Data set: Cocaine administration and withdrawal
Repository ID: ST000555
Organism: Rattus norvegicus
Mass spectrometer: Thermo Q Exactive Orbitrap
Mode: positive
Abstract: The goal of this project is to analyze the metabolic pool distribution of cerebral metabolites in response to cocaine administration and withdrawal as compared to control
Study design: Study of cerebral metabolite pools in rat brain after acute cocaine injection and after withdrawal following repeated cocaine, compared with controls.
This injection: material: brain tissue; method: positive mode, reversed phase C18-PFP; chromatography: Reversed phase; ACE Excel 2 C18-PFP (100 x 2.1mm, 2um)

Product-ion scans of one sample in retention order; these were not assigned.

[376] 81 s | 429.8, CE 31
strong (>30%): 186.1 294.1 341.1
medium (5-30%): 137.0 140.3 162.0 169.0 223.0 262.1 299.5 320.9 342.2 353.2 357.9 368.1 369.9 371.5 385.8 393.9 401.7 402.4 412.5 413.2
weak (<5%): 232.2 301.2 318.9 345.1 421.5

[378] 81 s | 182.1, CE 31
strong (>30%): 165.0
medium (5-30%): 136.1
weak (<5%): 166.1

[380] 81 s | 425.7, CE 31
strong (>30%): 182.2 398.4 407.3 408.2 413.3
medium (5-30%): 223.2 281.6 293.2 295.6 296.4 297.2 321.5 325.4 338.3 345.1 349.1 353.3 364.0 369.4 379.1 380.0 381.2 382.4 393.2 401.2 415.8 417.2 418.2

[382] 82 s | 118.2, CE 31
strong (>30%): 72.1 100.1
weak (<5%): 58.2 76.1

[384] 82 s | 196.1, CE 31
strong (>30%): 178.0
medium (5-30%): 179.1 196.1
weak (<5%): 150.1 164.0

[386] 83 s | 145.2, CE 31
strong (>30%): 85.1 127.1
medium (5-30%): 86.1
weak (<5%): 103.1

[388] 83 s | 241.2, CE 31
strong (>30%): 196.1
medium (5-30%): 84.2 128.1 144.2 197.2 213.2 241.3
weak (<5%): 98.2 129.1 158.2 168.1 222.1 223.1

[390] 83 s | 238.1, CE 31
strong (>30%): 220.1
medium (5-30%): 192.1 194.1 221.1
weak (<5%): 178.2

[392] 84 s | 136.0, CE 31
strong (>30%): 119.0
medium (5-30%): 89.1 107.1
weak (<5%): 93.1

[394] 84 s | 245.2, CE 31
strong (>30%): 115.1 157.2 175.1 214.1
medium (5-30%): 127.2 139.2 158.1 172.1 176.2 203.2 215.2 227.1
weak (<5%): 113.1 116.2 183.1

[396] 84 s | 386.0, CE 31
strong (>30%): 250.1
medium (5-30%): 134.1

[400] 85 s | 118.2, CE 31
strong (>30%): 72.2
weak (<5%): 100.0

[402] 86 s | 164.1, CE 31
strong (>30%): 107.1 131.9 133.9
medium (5-30%): 89.1 101.1 108.1 117.3 118.1 135.0 136.2 137.1 145.1 146.1 147.1 150.0 164.1
weak (<5%): 100.1 103.1 104.1 105.1 112.2 113.1 116.1 119.1 121.2 122.1 123.1 130.8

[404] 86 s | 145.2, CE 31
strong (>30%): 85.1 127.1
medium (5-30%): 86.1 103.1

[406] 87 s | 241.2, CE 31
strong (>30%): 196.1
medium (5-30%): 84.1 128.1 144.1 197.1 213.1 222.1 223.1 241.2
weak (<5%): 98.1 126.2 150.0 158.1 168.1 224.2

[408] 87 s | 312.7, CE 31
strong (>30%): 127.1 173.1 287.8 293.8 294.9 300.8
medium (5-30%): 145.2 174.1 249.1 267.2 279.3 285.4 291.3 296.9
weak (<5%): 101.2 128.2 204.8 213.2 220.1 266.3 268.2 278.4 281.5 282.2 288.8 297.7 301.7 306.6

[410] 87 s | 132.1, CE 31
strong (>30%): 86.1

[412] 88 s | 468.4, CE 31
strong (>30%): 373.2 382.2 416.9 430.9 459.5
medium (5-30%): 213.1 267.1 317.9 364.6 374.0 382.9 408.1 421.6 422.3 428.9 431.8 439.1 440.1 460.4
weak (<5%): 249.2 335.7 344.8 351.7 365.4 394.4 408.8 411.3 450.7

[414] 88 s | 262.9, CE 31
strong (>30%): 132.1 231.0
medium (5-30%): 86.2 131.2 173.0 187.1 202.6 203.3 205.1 206.2 216.0 217.2 234.3 235.1 244.0 245.1 254.1
weak (<5%): 85.6 162.2 184.9 191.2 192.1 201.2 218.2 219.2 230.4 236.1 246.1

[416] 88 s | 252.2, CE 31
strong (>30%): 136.2 162.1 206.0 229.2 234.1
medium (5-30%): 188.1 192.1 207.1 220.6 235.2 243.5
weak (<5%): 130.2 163.2 193.1 237.1 244.1

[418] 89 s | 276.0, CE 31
strong (>30%): 145.1 258.2
weak (<5%): 188.2 257.2

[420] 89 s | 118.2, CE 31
strong (>30%): 72.1

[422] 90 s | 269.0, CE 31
strong (>30%): 137.2

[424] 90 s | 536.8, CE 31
strong (>30%): 268.9
weak (<5%): 400.9 404.8

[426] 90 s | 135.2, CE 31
strong (>30%): 89.1

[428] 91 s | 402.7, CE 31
strong (>30%): 138.1 257.2 269.1 270.2 315.3 316.2 317.8 341.3 345.4 385.3 386.2
medium (5-30%): 137.1 200.3 202.9 206.1 268.3 303.4 318.7 329.3 330.0 343.1 344.4 357.5 360.0 370.2 387.1 389.6 394.4

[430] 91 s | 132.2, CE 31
strong (>30%): 86.2

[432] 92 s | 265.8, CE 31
strong (>30%): 191.0 234.0 251.1
medium (5-30%): 131.1 132.1 135.2 176.1 177.1 179.1 180.2 190.0 192.1 205.4 206.2 207.1 219.1 220.0 223.1 229.2 236.3 237.2 247.1 248.2 249.2 250.0 256.0 256.8
weak (<5%): 209.1

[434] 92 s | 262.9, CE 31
strong (>30%): 132.2 148.2 173.1 187.1 203.6 204.2 216.0 217.1 219.1 230.2 231.1 244.0 245.1
medium (5-30%): 119.2 131.1 152.2 162.2 163.3 178.3 188.2 189.2 191.1 206.3 218.2 221.3 233.2 236.1 246.3

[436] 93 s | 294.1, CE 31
strong (>30%): 276.3

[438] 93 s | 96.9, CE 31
strong (>30%): 55.4 69.1
medium (5-30%): 79.2

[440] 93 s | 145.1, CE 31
strong (>30%): 85.1 127.0
medium (5-30%): 86.1
weak (<5%): 99.1 103.2

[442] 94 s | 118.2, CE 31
strong (>30%): 72.1

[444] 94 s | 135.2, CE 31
strong (>30%): 89.1

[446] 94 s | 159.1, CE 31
strong (>30%): 99.2 100.1
medium (5-30%): 117.1 141.2
weak (<5%): 140.6

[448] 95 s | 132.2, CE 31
strong (>30%): 86.3

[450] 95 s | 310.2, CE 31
strong (>30%): 195.0 213.1
medium (5-30%): 116.1 126.1
weak (<5%): 98.1 167.1 214.2

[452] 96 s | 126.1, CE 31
strong (>30%): 109.0

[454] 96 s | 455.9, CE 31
strong (>30%): 392.4 398.5 438.1
medium (5-30%): 311.2 321.9 348.4 355.5 386.8 406.9 412.8 416.7 420.2 429.4 431.0 436.9 439.3 440.4 442.9 443.8 444.9 448.8 449.5
weak (<5%): 276.2 393.4 394.3 408.2 417.5 441.5

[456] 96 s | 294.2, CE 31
strong (>30%): 276.2

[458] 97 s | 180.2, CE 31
strong (>30%): 133.2 134.2 135.0 137.1 138.2 162.2 163.1 180.1
medium (5-30%): 110.1 151.2 152.1 161.1 171.6
weak (<5%): 132.2 145.1 149.3 153.3 164.3 165.1

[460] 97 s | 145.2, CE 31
strong (>30%): 85.1 127.1
medium (5-30%): 86.1
weak (<5%): 99.2 103.2

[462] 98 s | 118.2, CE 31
strong (>30%): 72.2

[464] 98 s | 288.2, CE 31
strong (>30%): 270.1

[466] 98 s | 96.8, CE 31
strong (>30%): 69.2
medium (5-30%): 54.9 55.5 68.2 79.1 97.0
weak (<5%): 67.0

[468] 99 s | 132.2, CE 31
strong (>30%): 86.1

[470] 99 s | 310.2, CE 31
strong (>30%): 195.1 213.1
medium (5-30%): 116.2 126.1
weak (<5%): 98.2 167.1 214.2

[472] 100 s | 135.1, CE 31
strong (>30%): 89.2
weak (<5%): 107.1

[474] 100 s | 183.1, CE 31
strong (>30%): 155.0
medium (5-30%): 126.1 156.1
weak (<5%): 134.1 135.2 152.1 165.1 183.0

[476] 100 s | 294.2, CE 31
strong (>30%): 276.1
medium (5-30%): 210.2 275.1

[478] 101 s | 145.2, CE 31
strong (>30%): 85.1 127.1
medium (5-30%): 86.1
weak (<5%): 98.1 99.1 103.1
